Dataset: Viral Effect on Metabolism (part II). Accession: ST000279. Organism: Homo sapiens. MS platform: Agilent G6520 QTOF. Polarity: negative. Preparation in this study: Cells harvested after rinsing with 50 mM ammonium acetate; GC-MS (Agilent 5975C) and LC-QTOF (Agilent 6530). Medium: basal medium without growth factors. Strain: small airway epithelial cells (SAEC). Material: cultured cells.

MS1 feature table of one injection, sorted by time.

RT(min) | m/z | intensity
20.61 | 186.977 | 1.9e3
20.61 | 346.055 | 1.8e3
20.63 | 448.002 | 2.1e3
20.63 | 408.011 | 1.3e3
20.65 | 516.020 | 2.7e3
20.65 | 134.047 | 1.5e3
20.65 | 587.950 | 1.3e3
20.65 | 409.281 | 1.2e3
20.66 | 463.294 | 1.9e3
20.66 | 529.966 | 1.5e3
20.68 | 310.899 | 1.9e3
20.71 | 337.898 | 1.4e3
20.76 | 257.924 | 2.1e3
20.78 | 287.220 | 1.2e3
20.81 | 275.103 | 1.2e3
20.85 | 489.278 | 1.7e3
20.86 | 391.248 | 1.5e3
20.86 | 304.170 | 1.4e3
20.88 | 263.040 | 1.3e3
20.90 | 196.995 | 1.9e3
20.91 | 186.978 | 2.2e3
20.91 | 208.936 | 1.4e3
20.93 | 477.330 | 1.4e3
20.95 | 188.941 | 1.6e3
20.96 | 196.993 | 2.0e3
20.96 | 338.896 | 1.3e3
20.96 | 419.270 | 1.2e3
20.98 | 624.406 | 1.2e3
21.00 | 475.298 | 1.3e3
21.01 | 365.239 | 1.4e3
21.03 | 337.896 | 1.5e3
21.03 | 418.252 | 1.2e3
21.05 | 274.880 | 1.2e3
21.05 | 195.035 | 1.2e3
21.08 | 210.916 | 2.8e3
21.10 | 359.201 | 1.5e3
21.11 | 255.024 | 1.9e3
21.11 | 188.940 | 1.6e3
21.11 | 487.281 | 1.4e3
21.13 | 253.071 | 2.5e3
21.15 | 489.284 | 1.5e3
21.16 | 365.234 | 1.5e3
21.16 | 983.996 | 1.5e3
21.16 | 215.035 | 1.3e3
21.18 | 253.069 | 2.5e3
21.21 | 254.905 | 1.7e3
21.21 | 417.269 | 1.3e3
21.23 | 171.138 | 1.7e3
21.23 | 463.294 | 1.7e3
21.23 | 499.273 | 1.3e3
21.25 | 286.910 | 1.3e3
21.28 | 116.998 | 1.3e3
21.30 | 419.271 | 1.2e3
21.31 | 450.314 | 2.1e3
21.31 | 248.972 | 1.8e3
21.31 | 499.276 | 1.3e3
21.36 | 409.279 | 1.4e3
21.40 | 249.029 | 2.4e3
21.40 | 196.904 | 1.2e3
21.41 | 196.998 | 1.8e3
21.41 | 463.286 | 1.7e3
21.45 | 132.996 | 1.6e3
21.48 | 442.016 | 2.9e3
21.50 | 559.937 | 1.8e3
21.53 | 254.905 | 1.3e3
21.53 | 583.344 | 1.3e3
21.58 | 210.918 | 3.4e3
21.61 | 196.904 | 1.3e3
21.61 | 220.064 | 1.2e3
21.63 | 180.994 | 1.2e3
21.65 | 198.956 | 1.4e3
21.66 | 249.025 | 2.8e3
21.66 | 195.034 | 1.3e3
21.68 | 489.288 | 1.2e3
21.71 | 196.994 | 2.2e3
21.81 | 304.171 | 1.4e3
21.83 | 475.299 | 1.5e3
21.85 | 583.338 | 1.3e3
21.88 | 198.956 | 1.4e3
21.90 | 253.217 | 1.4e3
21.95 | 365.231 | 1.6e3
21.95 | 216.920 | 1.4e3
21.96 | 132.997 | 1.6e3
22.01 | 591.337 | 1.5e3
22.01 | 339.031 | 1.3e3
22.05 | 263.040 | 1.3e3
22.06 | 489.281 | 1.2e3
22.10 | 365.238 | 1.3e3
22.15 | 583.343 | 1.2e3
22.21 | 345.013 | 1.4e3
22.23 | 435.285 | 2.4e3
22.26 | 196.993 | 1.7e3
22.28 | 257.925 | 1.9e3
22.30 | 254.905 | 1.5e3
22.30 | 365.234 | 1.3e3
22.31 | 325.024 | 1.2e3
22.33 | 380.898 | 1.4e3
22.35 | 271.080 | 1.9e3
22.35 | 215.036 | 1.4e3
22.35 | 419.268 | 1.3e3
22.35 | 264.951 | 1.2e3
22.38 | 304.170 | 1.3e3
22.40 | 276.224 | 2.1e3
22.40 | 263.038 | 1.3e3
22.41 | 210.919 | 3.3e3
22.43 | 489.283 | 1.4e3
22.43 | 254.958 | 1.3e3
22.46 | 297.029 | 1.4e3
22.50 | 195.034 | 1.4e3
22.50 | 171.140 | 1.2e3
22.53 | 448.269 | 1.6e3
22.55 | 168.965 | 1.4e3
22.56 | 339.026 | 1.2e3
22.58 | 269.043 | 1.3e3
22.60 | 191.021 | 1.4e3
22.61 | 609.351 | 1.5e3
22.61 | 380.902 | 1.3e3
22.63 | 337.234 | 1.2e3
22.66 | 210.921 | 3.1e3
22.68 | 330.997 | 1.9e3
22.68 | 254.904 | 1.4e3
22.70 | 271.079 | 1.7e3
22.70 | 288.909 | 1.4e3
22.70 | 205.056 | 1.3e3
22.71 | 380.898 | 1.5e3
22.71 | 254.025 | 1.2e3
22.75 | 609.354 | 1.4e3
22.76 | 198.957 | 1.9e3
22.90 | 271.081 | 1.7e3
22.95 | 176.931 | 3.3e3
22.95 | 132.999 | 1.6e3
22.98 | 196.904 | 1.3e3
23.03 | 345.013 | 1.5e3
23.03 | 188.940 | 1.2e3
23.03 | 270.934 | 1.2e3
23.05 | 155.061 | 1.2e3
23.06 | 304.170 | 1.2e3
23.08 | 195.034 | 1.6e3
23.13 | 198.954 | 1.8e3
23.16 | 380.902 | 1.5e3
23.16 | 263.039 | 1.4e3
23.18 | 260.919 | 1.6e3
23.18 | 271.077 | 1.5e3
23.20 | 248.972 | 1.4e3
23.25 | 227.202 | 1.4e3
23.26 | 198.958 | 1.3e3
23.28 | 439.874 | 1.3e3
23.30 | 249.026 | 2.8e3
23.30 | 345.015 | 1.9e3
23.30 | 255.025 | 1.8e3
23.30 | 339.030 | 1.4e3
23.36 | 270.881 | 1.8e3
23.38 | 473.278 | 2.0e3
23.38 | 271.080 | 1.8e3
23.40 | 297.027 | 1.4e3
23.40 | 215.037 | 1.3e3
23.41 | 204.913 | 1.3e3
23.45 | 380.896 | 1.5e3
23.46 | 435.289 | 1.7e3
23.46 | 176.980 | 1.5e3
23.48 | 263.040 | 1.8e3
23.48 | 205.054 | 1.4e3
23.48 | 94.981 | 1.2e3
23.48 | 412.823 | 1.2e3
23.50 | 380.900 | 1.4e3
23.51 | 306.076 | 1.5e3
23.56 | 274.881 | 2.5e3
23.56 | 132.997 | 1.4e3
23.58 | 116.998 | 1.5e3
23.58 | 318.888 | 1.5e3
23.60 | 288.912 | 1.9e3
23.60 | 286.048 | 1.6e3
23.60 | 198.953 | 1.5e3
23.60 | 461.291 | 1.2e3
23.63 | 192.070 | 1.7e3
23.68 | 254.905 | 1.9e3
23.70 | 254.956 | 1.3e3
23.71 | 591.335 | 1.4e3
23.73 | 967.995 | 1.2e3
23.75 | 1062.018 | 1.3e3
23.78 | 253.217 | 1.3e3
23.78 | 337.234 | 1.3e3
23.85 | 210.920 | 3.8e3
23.85 | 318.885 | 1.5e3
23.88 | 198.956 | 1.6e3
23.91 | 395.867 | 2.0e3
23.91 | 325.025 | 1.4e3
23.91 | 116.999 | 1.3e3
23.91 | 171.138 | 1.3e3
23.93 | 263.036 | 1.7e3
23.93 | 380.900 | 1.2e3
23.95 | 358.879 | 2.3e3
24.00 | 134.973 | 2.3e3
24.00 | 439.874 | 1.4e3
24.01 | 983.999 | 2.9e3
24.01 | 1177.238 | 1.6e3
24.01 | 176.977 | 1.4e3
24.01 | 241.217 | 1.3e3
24.01 | 227.202 | 1.3e3
24.01 | 1034.992 | 1.3e3
24.03 | 356.994 | 2.9e3
24.03 | 318.261 | 1.8e3
24.03 | 351.095 | 1.3e3
24.06 | 208.935 | 3.4e3
24.06 | 518.848 | 1.6e3
24.10 | 397.864 | 2.6e3
24.10 | 263.041 | 1.4e3
24.13 | 448.266 | 1.2e3
24.15 | 253.070 | 3.2e3
24.15 | 476.839 | 1.2e3
24.18 | 318.888 | 1.6e3
24.20 | 440.871 | 2.6e3
24.20 | 473.845 | 1.2e3
24.25 | 260.919 | 1.6e3
24.25 | 364.889 | 1.4e3
24.25 | 307.017 | 1.4e3
24.26 | 259.921 | 2.4e3
24.28 | 195.036 | 1.2e3
24.30 | 191.020 | 1.6e3
24.30 | 284.269 | 1.6e3
24.30 | 448.986 | 1.3e3
24.31 | 351.095 | 1.2e3
24.33 | 475.841 | 1.7e3
24.33 | 325.023 | 1.6e3
24.35 | 338.896 | 3.5e3
24.35 | 473.276 | 1.6e3
24.36 | 196.904 | 1.7e3
24.40 | 249.027 | 3.1e3
24.43 | 116.998 | 1.2e3
24.45 | 98.952 | 2.4e3
24.45 | 270.881 | 2.0e3
24.45 | 297.029 | 1.5e3
24.46 | 286.912 | 4.0e3
24.46 | 254.957 | 1.4e3
24.46 | 578.814 | 1.2e3
24.48 | 249.024 | 2.3e3
24.50 | 286.095 | 1.2e3
24.55 | 234.048 | 1.3e3
24.60 | 307.016 | 1.2e3
24.61 | 474.841 | 3.8e3
24.61 | 192.903 | 2.5e3
24.61 | 534.807 | 1.7e3
24.63 | 461.288 | 1.6e3
24.65 | 312.901 | 1.4e3
24.66 | 318.148 | 1.3e3
24.70 | 257.925 | 3.0e3
24.71 | 390.965 | 1.2e3
24.73 | 196.994 | 2.3e3
24.75 | 116.998 | 1.5e3
24.76 | 198.957 | 1.6e3
24.76 | 215.036 | 1.4e3
24.80 | 435.282 | 1.7e3
24.83 | 391.247 | 1.3e3
24.85 | 286.048 | 1.7e3
24.85 | 198.954 | 1.5e3
24.86 | 196.997 | 2.3e3
24.88 | 132.936 | 2.9e3
24.88 | 216.920 | 1.4e3
24.90 | 398.863 | 1.9e3
24.90 | 167.025 | 1.2e3
24.91 | 518.849 | 1.7e3
24.91 | 448.268 | 1.2e3
24.91 | 418.253 | 1.2e3
24.93 | 176.979 | 1.3e3
24.95 | 196.904 | 1.7e3
24.98 | 351.096 | 1.4e3
25.06 | 260.919 | 1.4e3
25.06 | 297.031 | 1.2e3
25.08 | 434.970 | 2.4e3
25.08 | 312.899 | 1.4e3
25.10 | 234.923 | 4.0e3
25.11 | 461.290 | 1.4e3
25.16 | 390.966 | 1.4e3
25.18 | 293.891 | 3.0e3
25.20 | 274.883 | 2.4e3
25.20 | 609.351 | 1.6e3
25.20 | 116.999 | 1.3e3
25.23 | 364.889 | 1.4e3
25.25 | 249.026 | 2.6e3
25.26 | 294.890 | 2.4e3
25.28 | 271.078 | 2.1e3
25.28 | 306.077 | 1.2e3
25.31 | 198.957 | 1.4e3
25.33 | 260.918 | 1.5e3
25.35 | 390.962 | 1.3e3
25.36 | 476.335 | 1.6e3
25.36 | 270.934 | 1.4e3
25.36 | 307.015 | 1.3e3
25.38 | 263.040 | 1.7e3
25.40 | 186.975 | 4.0e3
25.41 | 176.978 | 1.6e3
25.41 | 198.911 | 1.2e3
25.48 | 395.868 | 2.1e3
25.51 | 352.857 | 3.0e3
25.51 | 216.920 | 1.5e3
25.51 | 254.957 | 1.5e3
25.53 | 881.025 | 1.5e3
25.55 | 475.301 | 1.2e3
25.60 | 288.911 | 2.2e3
25.61 | 195.033 | 1.7e3
25.65 | 196.904 | 1.9e3
25.66 | 137.937 | 2.1e3
25.70 | 198.955 | 1.3e3
25.70 | 327.013 | 1.2e3
25.75 | 274.881 | 2.9e3
25.78 | 254.906 | 2.2e3
25.78 | 448.265 | 1.4e3
25.80 | 249.026 | 3.0e3
25.80 | 318.887 | 1.5e3
25.80 | 312.901 | 1.4e3
25.81 | 176.979 | 1.4e3
25.85 | 311.902 | 1.9e3
25.85 | 271.077 | 1.8e3
25.85 | 412.824 | 1.6e3
25.86 | 214.914 | 2.8e3
25.88 | 254.955 | 1.3e3
25.96 | 351.095 | 1.2e3
25.98 | 475.296 | 1.3e3
26.00 | 254.023 | 2.0e3
26.01 | 414.873 | 2.2e3
26.01 | 435.285 | 1.7e3
26.03 | 114.927 | 1.5e3
26.05 | 196.904 | 1.6e3
26.05 | 307.018 | 1.4e3
26.08 | 475.841 | 1.4e3
26.08 | 448.268 | 1.2e3
26.10 | 263.042 | 1.5e3
26.10 | 430.834 | 1.2e3
26.11 | 398.863 | 1.8e3
26.11 | 234.048 | 1.2e3
26.13 | 380.897 | 1.2e3
26.15 | 192.071 | 1.4e3
26.15 | 370.999 | 1.2e3
26.18 | 253.217 | 1.2e3
26.20 | 270.882 | 2.1e3
26.20 | 297.027 | 1.2e3
26.21 | 249.027 | 3.2e3
26.23 | 390.967 | 1.3e3
26.23 | 312.901 | 1.3e3
26.26 | 195.035 | 1.9e3
26.26 | 456.831 | 1.8e3
26.28 | 254.024 | 1.5e3
26.28 | 450.315 | 1.2e3
26.31 | 370.868 | 3.0e3
26.33 | 358.882 | 1.4e3
26.35 | 312.987 | 3.9e3
26.36 | 294.890 | 3.0e3
26.36 | 435.281 | 2.0e3
26.36 | 390.964 | 1.4e3
26.41 | 210.921 | 3.2e3
26.41 | 418.249 | 1.4e3
26.46 | 391.244 | 1.5e3
26.46 | 260.919 | 1.4e3
26.48 | 365.236 | 1.6e3
26.48 | 196.908 | 1.5e3
26.51 | 263.040 | 1.6e3
26.53 | 345.013 | 2.8e3
26.53 | 419.265 | 1.3e3
26.53 | 225.074 | 1.2e3
26.55 | 307.014 | 1.9e3
26.55 | 781.472 | 1.7e3
26.56 | 477.322 | 1.5e3
26.56 | 180.994 | 1.5e3
26.58 | 325.022 | 3.3e3
26.60 | 274.882 | 1.6e3
26.60 | 780.028 | 1.2e3
26.61 | 271.077 | 2.3e3
26.63 | 227.202 | 1.6e3
26.63 | 929.547 | 1.4e3
26.68 | 287.046 | 1.5e3
26.68 | 196.904 | 1.4e3
26.68 | 270.882 | 1.3e3
26.70 | 600.382 | 1.4e3
26.71 | 168.964 | 2.0e3
26.71 | 500.269 | 1.3e3
26.71 | 513.274 | 1.2e3
26.73 | 470.249 | 1.4e3
26.75 | 423.278 | 2.8e3
26.75 | 359.202 | 1.7e3
26.75 | 341.193 | 1.2e3
26.75 | 590.351 | 1.2e3
26.76 | 625.391 | 2.1e3
26.76 | 297.204 | 1.9e3
26.76 | 757.431 | 1.8e3
26.76 | 548.295 | 1.4e3
26.76 | 503.305 | 1.2e3
26.78 | 262.078 | 1.8e3
26.78 | 571.243 | 1.6e3
26.78 | 168.967 | 1.4e3
26.80 | 304.171 | 3.1e3
26.80 | 489.288 | 2.9e3
26.80 | 286.049 | 2.9e3
26.80 | 499.278 | 2.4e3
26.80 | 600.378 | 2.2e3
26.80 | 406.248 | 2.0e3
26.80 | 773.469 | 1.9e3
26.80 | 457.286 | 1.7e3
26.80 | 350.113 | 1.4e3
26.80 | 313.237 | 1.4e3
26.80 | 783.445 | 1.2e3
